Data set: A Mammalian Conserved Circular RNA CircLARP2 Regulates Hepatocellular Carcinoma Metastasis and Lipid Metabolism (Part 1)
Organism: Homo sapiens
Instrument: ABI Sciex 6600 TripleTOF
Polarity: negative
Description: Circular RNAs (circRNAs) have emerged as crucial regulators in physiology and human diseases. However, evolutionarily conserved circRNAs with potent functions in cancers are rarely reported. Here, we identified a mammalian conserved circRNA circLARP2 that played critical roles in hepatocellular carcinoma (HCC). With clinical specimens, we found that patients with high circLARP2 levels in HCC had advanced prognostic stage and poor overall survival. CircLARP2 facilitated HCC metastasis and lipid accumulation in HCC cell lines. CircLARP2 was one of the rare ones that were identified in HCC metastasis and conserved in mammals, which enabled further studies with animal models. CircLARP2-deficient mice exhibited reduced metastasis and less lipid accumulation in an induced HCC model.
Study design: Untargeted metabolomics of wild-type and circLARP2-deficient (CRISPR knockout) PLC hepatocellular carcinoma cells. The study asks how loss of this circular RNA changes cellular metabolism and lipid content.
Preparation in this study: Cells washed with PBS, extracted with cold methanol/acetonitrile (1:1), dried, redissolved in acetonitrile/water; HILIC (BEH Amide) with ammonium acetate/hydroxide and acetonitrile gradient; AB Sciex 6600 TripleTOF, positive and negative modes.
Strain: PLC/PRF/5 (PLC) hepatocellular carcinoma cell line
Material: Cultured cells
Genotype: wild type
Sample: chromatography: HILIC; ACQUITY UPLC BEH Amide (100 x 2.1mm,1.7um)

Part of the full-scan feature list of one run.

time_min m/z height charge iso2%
6.26 314.135 3.3e3 - -
6.26 311.087 1.8e3 - -
6.26 133.013 1.3e3 - -
6.27 384.189 3.6e3 - -
6.27 281.086 3.0e3 - -
6.27 352.077 1.9e3 - -
6.27 341.095 1.4e3 - -
6.27 364.160 1.2e3 - -
6.27 68.051 1.2e3 - -
6.28 289.103 9.0e3 - -
6.28 125.070 4.7e3 - -
6.28 355.197 3.2e3 - -
6.28 430.229 2.2e3 - -
6.28 566.293 1.8e3 - -
6.29 151.051 8.2e3 1 -
6.29 229.028 7.4e3 - -
6.29 201.050 7.1e3 - -
6.29 203.049 5.6e3 - -
6.30 408.128 5.2e3 - -
6.30 259.132 5.2e3 - -
6.30 157.061 3.0e3 - -
6.30 561.030 2.6e3 - -
6.30 302.957 1.8e3 - -
6.30 529.155 1.7e3 - -
6.30 715.357 1.4e3 1 -
6.30 399.199 1.4e3 - -
6.30 577.007 1.2e3 - -
6.32 283.030 4.0e3 - -
6.32 630.139 2.3e3 1 -
6.32 353.087 1.1e3 - -
6.33 479.116 6.2e3 - -
6.33 506.132 3.6e3 - -
6.33 369.176 3.3e3 1 -
6.33 807.412 2.8e3 - -
6.33 481.113 2.4e3 - -
6.33 373.183 1.9e3 - -
6.33 218.077 1.7e3 - -
6.33 623.107 1.7e3 - -
6.33 281.089 1.6e3 - -
6.33 618.241 1.3e3 - -
6.34 598.211 9.4e3 1 -
6.34 269.020 7.7e3 1 14
6.34 291.098 4.4e3 - -
6.34 406.716 3.3e3 - -
6.34 404.161 3.1e3 - -
6.34 129.019 2.9e3 - -
6.34 355.233 2.9e3 - -
6.34 531.289 2.8e3 - -
6.34 148.060 2.6e3 - -
6.34 272.124 2.6e3 - -
6.34 381.101 2.4e3 - -
6.34 443.141 2.3e3 - -
6.34 559.110 2.1e3 - -
6.34 507.236 1.5e3 - -
6.34 173.097 1.4e3 - -
6.34 258.179 1.2e3 - -
6.34 184.072 1.1e3 - -
6.34 119.035 1.1e3 - -
6.34 404.098 1.1e3 - -
6.35 374.089 9.4e3 1 -
6.35 159.030 8.3e3 - -
6.35 244.165 7.5e3 - -
6.35 496.177 6.4e3 1 -
6.35 756.302 6.2e3 - -
6.35 418.181 5.9e3 - -
6.35 344.107 4.0e3 - -
6.35 368.062 3.9e3 - -
6.35 381.108 3.0e3 - -
6.35 276.140 2.7e3 - -
6.35 345.130 2.4e3 - -
6.35 179.706 2.1e3 - -
6.35 194.048 2.1e3 - -
6.35 130.052 1.9e3 - -
6.35 329.221 1.8e3 - -
6.35 732.355 1.8e3 - -
6.35 238.074 1.5e3 - -
6.35 85.028 1.5e3 - -
6.35 166.043 1.4e3 - -
6.35 621.173 1.4e3 - -
6.35 116.072 1.4e3 - -
6.35 325.147 1.3e3 - -
6.35 264.057 1.3e3 - -
6.35 190.019 1.1e3 - -
6.36 87.008 9.6e3 - -
6.36 125.024 8.9e3 - -
6.36 136.050 8.6e3 - -
6.36 227.102 6.3e3 - -
6.36 178.501 6.0e3 - -
6.36 700.337 4.9e3 - -
6.36 282.064 4.1e3 - -
6.36 348.139 3.2e3 1 -
6.36 81.047 2.6e3 - -
6.36 228.097 2.3e3 - -
6.36 519.228 2.1e3 - -
6.36 547.166 2.0e3 - -
6.36 611.132 2.0e3 - -
6.36 67.029 1.9e3 - -
6.36 444.258 1.9e3 - -
6.36 209.092 1.8e3 - -
6.36 379.078 1.7e3 - -
6.36 345.211 1.7e3 - -
6.36 254.087 1.5e3 - -
6.36 400.183 1.5e3 - -
6.36 382.104 1.3e3 - -
6.36 211.002 1.3e3 - -
6.36 109.043 1.1e3 - -
6.37 110.072 1.0e4 - -
6.37 182.022 9.9e3 - -
6.37 177.041 8.6e3 - -
6.37 365.051 5.0e3 1 -
6.37 162.077 4.9e3 - -
6.37 261.058 3.6e3 - -
6.37 593.261 3.0e3 1 -
6.37 108.056 1.6e3 - -
6.37 147.030 1.5e3 - -
6.37 338.106 1.5e3 - -
6.37 596.266 1.3e3 - -
6.37 392.171 1.2e3 - -
6.37 238.332 1.1e3 - -
6.38 115.004 4.7e3 - -
6.38 71.013 4.0e3 - -
6.38 157.122 3.7e3 - -
6.38 335.073 2.8e3 - -
6.38 411.128 2.3e3 - -
6.38 485.152 1.7e3 - -
6.40 484.140 6.5e3 - -
6.40 299.023 3.6e3 - -
6.40 62.964 3.5e3 - -
6.40 593.270 3.0e3 - -
6.40 741.171 1.5e3 - -
6.40 546.150 1.1e3 - -
6.41 213.382 9.8e3 - -
6.41 263.070 2.8e3 - -
6.41 484.072 2.3e3 - -
6.41 805.172 2.1e3 - -
6.41 825.481 2.0e3 - -
6.41 305.063 1.8e3 - -
6.41 506.066 1.8e3 - -
6.42 473.272 5.3e3 1 -
6.42 1163.208 4.1e3 - -
6.42 497.119 1.7e3 - -
6.42 468.161 1.3e3 - -
6.42 471.146 1.1e3 - -
6.43 467.060 8.0e3 1 21
6.43 941.137 5.6e3 - -
6.43 280.101 3.9e3 - -
6.43 429.103 3.3e3 - -
6.43 409.160 3.3e3 - -
6.43 295.093 3.1e3 1 -
6.43 588.110 2.3e3 - -
6.43 200.054 2.0e3 - -
6.43 367.047 1.6e3 - -
6.43 302.137 1.4e3 - -
6.43 482.144 1.4e3 - -
6.44 248.973 1.5e3 - -
6.45 225.017 4.1e3 - -
6.45 275.084 1.6e3 - -
6.45 645.205 1.6e3 - -
6.45 138.022 1.4e3 - -
6.46 236.030 2.8e3 - -
6.46 628.132 2.1e3 1 -
6.46 354.055 1.2e3 - -
6.46 430.067 1.1e3 - -
6.47 99.008 3.9e3 - -
6.47 245.077 2.4e3 - -
6.47 162.022 2.1e3 - -
6.47 377.084 2.1e3 - -
6.48 204.050 1.8e3 - -
6.48 407.080 1.6e3 - -
6.48 360.030 1.5e3 - -
6.48 585.215 1.4e3 - -
6.48 404.105 1.4e3 - -
6.48 529.160 1.3e3 - -
6.50 496.176 8.7e3 1 -
6.50 635.068 2.3e3 1 -
6.50 497.176 1.8e3 - -
6.51 656.051 4.1e3 1 -
6.51 316.531 2.4e3 - -
6.51 522.041 2.3e3 - -
6.51 372.104 1.4e3 - -
6.51 505.095 1.2e3 - -
6.52 217.001 3.1e3 1 -
6.52 202.081 1.7e3 - -
6.52 353.096 1.2e3 - -
6.52 351.141 1.1e3 - -
6.53 359.168 7.3e3 - -
6.53 193.035 5.7e3 1 -
6.53 131.034 4.9e3 - -
6.53 520.226 3.0e3 1 12
6.53 295.100 2.3e3 - -
6.53 180.064 2.0e3 - -
6.53 248.969 1.5e3 - -
6.53 87.046 1.2e3 - -
6.53 236.062 1.1e3 - -
6.53 250.040 1.1e3 - -
6.53 94.981 1.1e3 - -
6.53 536.218 1.1e3 - -
6.54 239.039 7.9e3 - -
6.54 370.088 6.5e3 1 -
6.54 76.969 2.5e3 - -
6.54 250.045 1.1e3 - -
6.55 343.122 3.2e3 - -
6.55 399.198 1.6e3 - -
6.55 153.587 1.2e3 - -
6.56 324.034 1.8e3 - -
6.56 451.194 1.4e3 - -
6.56 379.099 1.4e3 - -
6.56 138.019 1.3e3 - -
6.57 449.190 3.1e3 - -
6.57 264.059 1.9e3 1 -
6.57 505.216 1.8e3 - -
6.59 245.113 6.1e3 - -
6.59 472.244 1.6e3 - -
6.59 307.084 1.4e3 - -
6.60 444.120 2.6e3 - -
6.60 210.037 2.2e3 - -
6.60 129.038 2.2e3 - -
6.60 253.047 1.8e3 - -
6.60 366.107 1.7e3 - -
6.60 126.055 1.3e3 - -
6.61 321.132 1.8e3 - -
6.61 624.344 1.1e3 - -
6.63 418.182 9.6e3 1 -
6.63 263.069 5.6e3 - -
6.63 436.105 2.3e3 - -
6.63 528.074 2.1e3 - -
6.64 183.041 7.8e3 1 -
6.64 359.045 6.8e3 - -
6.64 428.214 6.3e3 1 -
6.64 323.096 4.7e3 - -
6.64 324.097 4.4e3 - -
6.64 211.083 4.1e3 1 -
6.64 281.026 3.3e3 1 14
6.64 709.399 2.6e3 - -
6.64 550.060 2.2e3 - -
6.64 375.015 2.1e3 - -
6.64 338.060 1.6e3 - -
6.64 382.073 1.4e3 - -
6.64 458.187 1.3e3 - -
6.64 196.052 1.2e3 - -
6.64 741.083 1.2e3 - -
6.64 229.028 1.1e3 - -
6.66 168.028 9.6e3 - -
6.66 394.145 8.7e3 - -
6.66 316.079 4.7e3 - -
6.66 324.090 3.7e3 - -
6.66 353.037 3.3e3 - -
6.66 151.050 1.8e3 - -
6.66 530.258 1.5e3 - -
6.66 191.020 1.5e3 - -
6.66 381.028 1.3e3 - -
6.66 127.640 1.2e3 - -
6.66 196.057 1.1e3 - -
6.66 345.076 1.1e3 - -
6.67 331.053 5.1e3 - -
6.67 148.051 5.0e3 - -
6.67 387.036 4.2e3 - -
6.67 404.165 2.9e3 - -
6.67 139.049 2.5e3 - -
6.67 351.088 1.8e3 1 -
6.67 346.129 1.8e3 - -
6.67 188.985 1.8e3 - -
6.67 378.148 1.5e3 - -
6.67 578.051 1.4e3 - -
6.67 769.069 1.1e3 - -
6.68 173.502 7.8e3 - -
6.68 112.041 7.6e3 - -
6.68 71.014 4.3e3 - -
6.68 365.057 4.1e3 - -
6.68 375.186 3.8e3 1 -
6.68 344.081 3.5e3 - -
6.68 70.030 3.2e3 - -
6.68 415.033 2.6e3 - -
6.68 372.076 2.1e3 - -
6.68 385.028 2.0e3 - -
6.68 318.026 1.6e3 - -
6.68 346.123 1.4e3 - -
6.68 259.006 1.1e3 - -
6.69 243.026 6.2e3 - -
6.69 393.054 3.2e3 - -
6.69 442.236 1.6e3 - -
6.70 116.034 8.3e3 - -
6.70 213.050 5.6e3 - -
6.70 435.171 4.8e3 - -
6.70 428.092 4.4e3 - -
6.70 371.192 1.7e3 - -
6.70 403.013 1.4e3 - -
6.70 711.357 1.2e3 - -
6.70 230.343 1.2e3 - -
6.70 378.152 1.2e3 - -
6.71 400.096 2.8e3 - -
6.71 303.052 2.5e3 - -
6.72 103.040 2.2e3 - -
6.72 101.023 1.7e3 - -
6.72 244.013 1.2e3 - -
6.73 257.078 5.3e3 - -
6.73 241.012 4.8e3 - -
6.73 456.221 3.5e3 - -
6.73 311.097 3.5e3 - -
6.73 510.125 1.9e3 1 -
6.73 806.127 1.6e3 - -
6.73 509.209 1.4e3 - -
6.73 925.437 1.2e3 - -
6.73 458.096 1.1e3 - -
6.74 784.152 8.3e3 1 8
6.74 251.003 8.2e3 1 8
6.74 145.061 3.2e3 - -
6.74 371.126 2.7e3 - -
6.74 250.009 2.4e3 - -
6.74 430.106 2.2e3 - -
6.74 85.029 1.8e3 - -
6.75 452.088 1.5e3 - -
6.75 375.020 1.3e3 - -
6.77 331.044 5.4e3 - -
6.77 358.125 2.0e3 - -
6.77 214.047 1.7e3 - -
6.77 135.029 1.3e3 - -
6.77 116.929 1.2e3 - -
6.78 444.174 1.3e3 - -
6.78 691.359 1.2e3 - -
6.79 472.240 1.0e4 1 -
6.79 767.371 3.5e3 1 -
6.79 217.002 2.9e3 - -
6.79 432.211 2.0e3 - -
6.79 214.051 1.3e3 - -
6.80 503.130 3.5e3 1 -
6.80 572.078 1.3e3 1 -
6.80 680.301 1.2e3 - -
6.80 180.066 1.2e3 - -
6.81 664.116 5.9e3 1 -
6.81 137.035 3.1e3 - -
6.81 209.025 2.7e3 - -
6.81 686.101 1.4e3 - -
6.81 633.090 1.2e3 - -
6.81 387.160 1.2e3 - -
6.83 331.113 5.6e3 - -
6.83 421.157 3.1e3 - -
6.83 93.045 2.7e3 - -
6.83 696.144 2.1e3 1 -
6.83 136.050 1.3e3 - -
6.83 110.072 1.2e3 - -
6.84 490.216 4.4e3 1 -
6.84 508.107 1.4e3 - -
6.85 429.215 9.9e3 - -
6.85 157.122 2.0e3 - -
6.85 273.037 1.6e3 - -
6.85 187.107 1.3e3 - -
6.86 333.059 9.4e3 - -
6.86 217.082 8.4e3 - -
6.86 384.054 3.3e3 - -
6.86 199.071 2.9e3 1 -
6.86 515.235 2.5e3 - -
6.86 142.050 2.3e3 - -
6.86 586.274 1.8e3 1 -
6.86 182.042 1.4e3 - -
6.86 332.113 1.3e3 - -
6.86 116.071 1.3e3 - -
6.86 546.237 1.1e3 1 -
6.86 94.980 1.1e3 - -
6.88 239.065 1.8e3 - -
6.88 402.076 1.1e3 - -
6.89 339.043 1.9e3 - -
6.89 310.075 1.5e3 - -
6.90 536.224 8.6e3 - -
6.90 685.388 3.2e3 - -
6.90 76.970 3.1e3 - -
6.90 634.070 1.4e3 - -
6.92 536.219 8.9e3 - -
6.92 236.989 3.7e3 - -
6.92 773.071 1.7e3 - -
6.92 472.155 1.5e3 - -
6.92 175.017 1.4e3 - -
6.92 489.229 1.3e3 - -
6.92 334.066 1.1e3 - -
6.93 272.052 9.5e3 1 -
6.93 259.022 3.9e3 - -
6.93 143.045 2.3e3 - -
6.93 391.014 1.7e3 - -
6.93 209.003 1.3e3 - -
6.93 672.327 1.1e3 - -
6.94 391.146 9.0e3 1 -
6.94 773.379 1.7e3 1 -
6.95 254.990 3.1e3 - -
6.95 288.083 2.2e3 - -
6.95 71.013 1.9e3 - -
6.95 696.298 1.2e3 - -
6.96 392.092 2.9e3 - -
6.96 484.162 2.0e3 - -
6.96 402.144 1.6e3 - -
6.96 525.266 1.3e3 1 -
6.96 555.202 1.2e3 - -
6.96 693.334 1.1e3 - -
6.97 321.130 5.0e3 1 -
6.97 239.037 1.3e3 - -
6.97 382.135 1.2e3 - -
6.97 402.150 1.2e3 - -
6.99 679.291 6.8e3 1 -
6.99 411.199 1.4e3 1 -
6.99 359.128 1.1e3 - -
7.00 458.223 8.5e3 1 6
